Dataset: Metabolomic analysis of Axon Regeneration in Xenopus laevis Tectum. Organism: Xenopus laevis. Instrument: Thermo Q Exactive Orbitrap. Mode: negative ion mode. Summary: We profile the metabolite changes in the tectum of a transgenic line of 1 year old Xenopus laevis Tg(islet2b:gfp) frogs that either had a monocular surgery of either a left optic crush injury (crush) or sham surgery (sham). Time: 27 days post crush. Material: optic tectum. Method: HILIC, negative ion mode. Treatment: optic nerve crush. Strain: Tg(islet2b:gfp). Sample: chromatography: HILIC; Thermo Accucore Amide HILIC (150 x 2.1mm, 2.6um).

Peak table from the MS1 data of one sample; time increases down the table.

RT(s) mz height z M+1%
232 187.0970 1.6e5 - -
232 125.8992 1.3e5 - -
232 159.8779 1.3e5 - -
232 159.8686 8.7e4 - -
232 186.8970 7.9e4 - -
232 138.9794 7.5e4 - -
232 144.8928 5.3e4 - -
233 123.9010 2.3e5 - -
233 212.9788 2.2e5 - -
233 191.9284 1.9e5 - -
233 179.8618 1.3e5 - -
233 160.9535 1.3e5 - -
233 128.9319 9.5e4 - -
234 249.9418 3.0e5 - -
234 197.8893 2.4e5 - -
234 231.9315 2.2e5 - -
234 336.8591 1.7e5 - -
234 125.0233 1.0e5 - -
234 182.8961 1.0e5 - -
234 207.9182 1.0e5 - -
234 141.8671 9.6e4 - -
234 199.8864 8.0e4 - -
234 245.9473 7.9e4 - -
234 217.8653 6.7e4 - -
234 325.1847 6.7e4 - -
235 90.9790 2.8e5 - -
235 236.0869 1.8e5 - -
235 538.3156 1.6e5 - -
235 789.4952 1.2e5 - -
236 90.9862 2.4e5 - -
236 297.9592 9.5e4 - -
236 137.0234 8.6e4 - -
236 159.0655 7.4e4 - -
236 137.0905 6.5e4 - -
237 91.0181 2.5e5 - -
237 91.0405 8.5e4 - -
237 176.8362 6.9e4 - -
238 90.5177 1.2e5 - -
238 143.0341 7.3e4 - -
239 178.9767 2.9e5 - -
